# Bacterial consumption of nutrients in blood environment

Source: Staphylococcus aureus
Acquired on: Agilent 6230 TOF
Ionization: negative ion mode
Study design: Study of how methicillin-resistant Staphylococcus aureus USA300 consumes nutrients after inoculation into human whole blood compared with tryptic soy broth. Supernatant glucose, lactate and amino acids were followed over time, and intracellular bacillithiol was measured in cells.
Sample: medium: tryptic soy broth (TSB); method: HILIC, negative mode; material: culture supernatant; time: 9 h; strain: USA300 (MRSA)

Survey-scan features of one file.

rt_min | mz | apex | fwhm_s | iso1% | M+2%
1.96 | 252.952 | 1.1e4 | 10 | - | -
1.96 | 135.028 | 9.7e3 | 16 | - | -
1.96 | 113.935 | 7.5e3 | 10 | - | -
1.96 | 285.049 | 6.6e3 | 7 | - | -
1.96 | 543.140 | 5.7e3 | 12 | - | -
1.96 | 363.117 | 5.7e3 | 6 | - | -
1.97 | 1125.340 | 3.6e4 | 8 | 47 | 19
1.97 | 987.046 | 2.5e4 | 13 | 28 | -
1.97 | 282.961 | 2.3e4 | 13 | - | -
1.97 | 554.176 | 1.6e4 | 11 | - | -
1.97 | 329.012 | 1.1e4 | 6 | - | -
1.97 | 268.990 | 9.1e3 | 11 | - | -
1.97 | 445.155 | 8.4e3 | 5 | - | -
1.97 | 323.062 | 7.6e3 | 7 | - | -
1.97 | 251.042 | 7.2e3 | 7 | - | -
1.97 | 424.162 | 6.2e3 | 14 | - | -
1.97 | 404.990 | 6.1e3 | 7 | - | -
1.97 | 528.177 | 6.0e3 | 14 | - | -
1.97 | 180.980 | 5.9e3 | 8 | - | -
1.99 | 187.000 | 3.8e4 | 46 | - | -
1.99 | 624.208 | 8.2e3 | 13 | - | -
2.01 | 747.129 | 3.3e4 | 12 | 27 | -
2.01 | 891.385 | 1.1e4 | 12 | 47 | -
2.01 | 380.939 | 6.6e3 | 12 | - | -
2.02 | 965.064 | 2.0e4 | 12 | - | -
2.02 | 527.173 | 1.9e4 | 14 | - | -
2.02 | 1085.023 | 1.8e4 | 16 | 27 | -
2.02 | 466.063 | 1.1e4 | 11 | - | -
2.02 | 368.085 | 7.4e3 | 12 | - | -
2.02 | 431.140 | 5.3e3 | 11 | - | -
2.04 | 1183.000 | 7.1e3 | 14 | 31 | -
2.09 | 530.979 | 2.2e4 | 13 | - | -
2.11 | 469.100 | 9.8e3 | 16 | - | -
2.11 | 725.241 | 9.4e3 | 17 | 41 | -
2.11 | 726.933 | 7.6e3 | 11 | - | -
2.12 | 628.956 | 4.1e4 | 12 | 13 | 8
2.12 | 453.137 | 3.1e4 | 11 | 24 | -
2.12 | 582.183 | 1.8e4 | 22 | - | -
2.12 | 250.971 | 1.7e4 | 14 | - | -
2.12 | 606.974 | 9.4e3 | 13 | - | -
2.12 | 748.915 | 5.5e3 | 14 | - | -
2.12 | 326.038 | 5.3e3 | 11 | - | -
2.14 | 442.086 | 3.1e4 | 18 | 20 | -
2.14 | 846.893 | 6.8e3 | 12 | - | -
2.14 | 152.995 | 6.6e3 | 14 | - | -
2.17 | 566.221 | 1.1e4 | 12 | 30 | -
2.17 | 612.800 | 9.6e3 | 31 | - | -
2.19 | 571.129 | 1.3e4 | 19 | - | -
2.19 | 414.878 | 9.9e3 | 7 | - | -
2.21 | 608.835 | 2.6e4 | 30 | - | -
2.21 | 468.156 | 6.9e3 | 14 | - | -
2.21 | 583.185 | 5.9e3 | 18 | - | -
2.22 | 768.018 | 2.4e4 | 12 | - | -
2.22 | 586.853 | 2.4e4 | 26 | - | -
2.22 | 565.131 | 2.0e4 | 14 | 19 | 10
2.22 | 513.158 | 1.8e4 | 16 | - | -
2.22 | 483.147 | 1.5e4 | 15 | 25 | -
2.22 | 354.125 | 7.5e3 | 13 | - | -
2.22 | 887.976 | 6.3e3 | 13 | - | -
2.22 | 783.066 | 6.3e3 | 13 | - | -
2.22 | 865.994 | 6.3e3 | 12 | - | -
2.24 | 670.040 | 1.4e4 | 13 | 26 | -
2.24 | 985.956 | 7.0e3 | 13 | - | -
2.24 | 568.169 | 6.1e3 | 23 | 36 | -
2.26 | 467.154 | 3.1e4 | 14 | - | -
2.26 | 421.005 | 2.2e4 | 19 | - | -
2.26 | 308.939 | 6.7e3 | 43 | - | -
2.27 | 908.149 | 3.0e4 | 10 | 31 | 16
2.27 | 392.903 | 2.8e4 | 33 | - | -
2.27 | 810.170 | 2.0e4 | 11 | 31 | -
2.27 | 788.192 | 1.6e4 | 10 | 27 | -
2.27 | 1006.126 | 1.5e4 | 10 | 31 | -
2.27 | 514.828 | 1.2e4 | 34 | - | -
2.27 | 1126.084 | 9.9e3 | 9 | 43 | -
2.27 | 648.061 | 9.8e3 | 13 | - | -
2.27 | 632.789 | 8.3e3 | 29 | - | -
2.27 | 289.669 | 7.9e3 | 7 | - | -
2.27 | 496.862 | 5.7e3 | 29 | - | -
2.27 | 514.156 | 5.7e3 | 14 | - | -
2.27 | 490.881 | 5.5e3 | 27 | - | -
2.29 | 596.193 | 5.9e3 | 17 | - | -
2.31 | 496.073 | 1.1e4 | 14 | - | -
2.31 | 741.117 | 9.0e3 | 13 | 30 | -
2.31 | 839.091 | 8.8e3 | 15 | 35 | 19
2.31 | 494.256 | 7.2e3 | 7 | - | -
2.32 | 621.157 | 3.3e4 | 13 | 30 | -
2.32 | 523.179 | 2.6e4 | 15 | 51 | 14
2.32 | 398.095 | 1.2e4 | 15 | 22 | -
2.32 | 439.123 | 7.7e3 | 15 | 29 | -
2.32 | 226.864 | 5.7e3 | 15 | - | -
2.34 | 624.191 | 1.5e4 | 19 | 34 | -
2.34 | 62.965 | 9.7e3 | 41 | - | -
2.34 | 1124.995 | 9.0e3 | 11 | - | -
2.34 | 851.211 | 5.4e3 | 21 | - | -
2.36 | 809.082 | 4.6e4 | 11 | 25 | 8
2.36 | 907.059 | 1.6e4 | 12 | - | -
2.36 | 689.125 | 1.3e4 | 10 | - | -
2.36 | 537.099 | 7.7e3 | 12 | - | -
2.37 | 711.105 | 2.4e4 | 11 | 27 | -
2.37 | 608.194 | 1.2e4 | 15 | 33 | -
2.37 | 395.191 | 9.8e3 | 9 | - | -
2.37 | 929.040 | 9.7e3 | 11 | 30 | -
2.39 | 1027.016 | 1.4e4 | 12 | - | -
2.41 | 733.147 | 1.4e4 | 16 | 36 | -
2.41 | 1015.379 | 8.1e3 | 13 | 51 | -
2.42 | 754.237 | 4.1e4 | 21 | 28 | 6
2.42 | 1135.336 | 1.8e4 | 13 | 43 | 19
2.42 | 482.057 | 1.5e4 | 23 | - | -
2.42 | 414.874 | 1.2e4 | 38 | - | -
2.42 | 635.171 | 1.2e4 | 29 | 33 | -
2.42 | 513.823 | 8.2e3 | 33 | - | -
2.42 | 651.096 | 8.1e3 | 28 | - | -
2.42 | 672.176 | 5.8e3 | 21 | - | -
2.42 | 1069.144 | 5.5e3 | 21 | 50 | -
2.44 | 873.192 | 1.9e4 | 20 | - | -
2.44 | 1037.361 | 9.5e3 | 13 | 49 | 24
2.46 | 971.169 | 1.9e4 | 19 | 35 | 17
2.46 | 826.771 | 1.8e4 | 33 | - | -
2.46 | 195.950 | 1.7e4 | 40 | - | -
2.46 | 143.977 | 1.1e4 | 58 | - | -
2.46 | 432.856 | 9.8e3 | 44 | - | -
2.46 | 318.886 | 7.2e3 | 39 | - | -
2.46 | 766.791 | 6.1e3 | 24 | - | -
2.47 | 583.198 | 1.4e4 | 20 | - | -
2.47 | 543.135 | 8.2e3 | 21 | 35 | -
2.47 | 584.193 | 6.6e3 | 21 | - | -
2.49 | 453.137 | 2.0e4 | 13 | 22 | -
2.49 | 655.235 | 1.6e4 | 9 | - | -
2.49 | 867.194 | 1.0e4 | 14 | 38 | -
2.51 | 747.236 | 2.6e4 | 13 | 36 | 12
2.51 | 510.160 | 1.8e4 | 23 | - | -
2.51 | 668.814 | 1.7e4 | 21 | - | -
2.51 | 98.973 | 1.3e4 | 66 | - | -
2.51 | 512.070 | 1.2e4 | 20 | - | -
2.51 | 551.118 | 1.1e4 | 12 | - | -
2.51 | 652.223 | 1.1e4 | 14 | 41 | -
2.51 | 468.043 | 6.8e3 | 26 | - | -
2.52 | 649.259 | 3.6e4 | 13 | 34 | 9
2.52 | 384.080 | 1.9e4 | 27 | 16 | -
2.52 | 717.803 | 1.2e4 | 25 | - | -
2.52 | 619.826 | 1.1e4 | 17 | - | -
2.52 | 965.171 | 1.0e4 | 14 | 40 | -
2.52 | 777.783 | 8.4e3 | 19 | - | -
2.52 | 1091.126 | 6.9e3 | 17 | - | -
2.52 | 1085.129 | 5.4e3 | 12 | - | -
2.54 | 335.961 | 3.7e4 | 18 | 15 | 13
2.54 | 414.091 | 3.6e4 | 18 | 21 | -
2.54 | 1115.948 | 2.2e4 | 29 | 27 | -
2.54 | 946.729 | 8.7e3 | 17 | - | -
2.54 | 235.946 | 6.9e3 | 16 | - | -
2.54 | 874.197 | 6.3e3 | 19 | - | -
2.54 | 551.281 | 5.3e3 | 13 | - | -
2.56 | 1017.971 | 3.4e4 | 35 | 28 | -
2.56 | 655.967 | 1.9e4 | 13 | 16 | -
2.56 | 212.910 | 1.7e4 | 17 | - | -
2.56 | 294.871 | 1.3e4 | 16 | - | -
2.57 | 536.008 | 1.9e4 | 15 | - | -
2.57 | 848.753 | 1.9e4 | 18 | - | -
2.57 | 334.880 | 1.6e4 | 32 | - | -
2.57 | 352.889 | 1.6e4 | 23 | - | -
2.57 | 679.806 | 1.0e4 | 14 | - | -
2.57 | 238.917 | 5.4e3 | 22 | - | -
2.59 | 469.101 | 1.7e4 | 19 | - | -
2.59 | 873.903 | 7.3e3 | 14 | - | -
2.61 | 314.904 | 4.6e4 | 54 | - | -
2.61 | 159.964 | 3.5e4 | 51 | - | -
2.61 | 1158.987 | 2.3e4 | 29 | 31 | 18
2.61 | 272.924 | 1.1e4 | 22 | - | -
2.61 | 540.169 | 8.8e3 | 21 | - | -
2.62 | 532.840 | 4.4e4 | 31 | - | -
2.62 | 423.160 | 3.8e4 | 20 | - | -
2.62 | 409.144 | 3.8e4 | 22 | 25 | 10
2.62 | 1056.965 | 3.2e4 | 30 | - | -
2.62 | 364.943 | 2.9e4 | 29 | - | -
2.62 | 750.775 | 2.4e4 | 26 | - | -
2.62 | 268.988 | 1.7e4 | 18 | - | -
2.62 | 437.175 | 1.7e4 | 23 | - | -
2.62 | 254.912 | 1.5e4 | 23 | - | -
2.62 | 557.990 | 1.4e4 | 15 | - | -
2.62 | 226.861 | 1.1e4 | 14 | - | -
2.62 | 775.926 | 8.5e3 | 13 | - | -
2.62 | 372.081 | 7.2e3 | 9 | - | -
2.62 | 788.774 | 6.2e3 | 11 | - | -
2.62 | 584.184 | 5.3e3 | 9 | - | -
2.64 | 638.206 | 3.1e4 | 13 | 36 | -
2.64 | 264.947 | 1.9e4 | 28 | - | -
2.64 | 365.049 | 1.1e4 | 14 | - | -
2.64 | 301.058 | 1.0e4 | 49 | - | -
2.64 | 701.049 | 1.0e4 | 16 | - | -
2.64 | 540.221 | 6.3e3 | 10 | - | -
2.64 | 1038.000 | 6.2e3 | 33 | - | -
2.64 | 429.032 | 5.9e3 | 8 | - | -
2.64 | 594.214 | 5.5e3 | 14 | - | -
2.66 | 266.967 | 2.9e4 | 21 | - | -
2.66 | 395.127 | 1.5e4 | 14 | - | -
2.66 | 168.985 | 1.3e4 | 35 | - | -
2.66 | 421.012 | 1.1e4 | 13 | - | -
2.66 | 380.085 | 9.7e3 | 15 | - | -
2.66 | 291.047 | 8.9e3 | 12 | - | -
2.66 | 478.065 | 7.5e3 | 13 | - | -
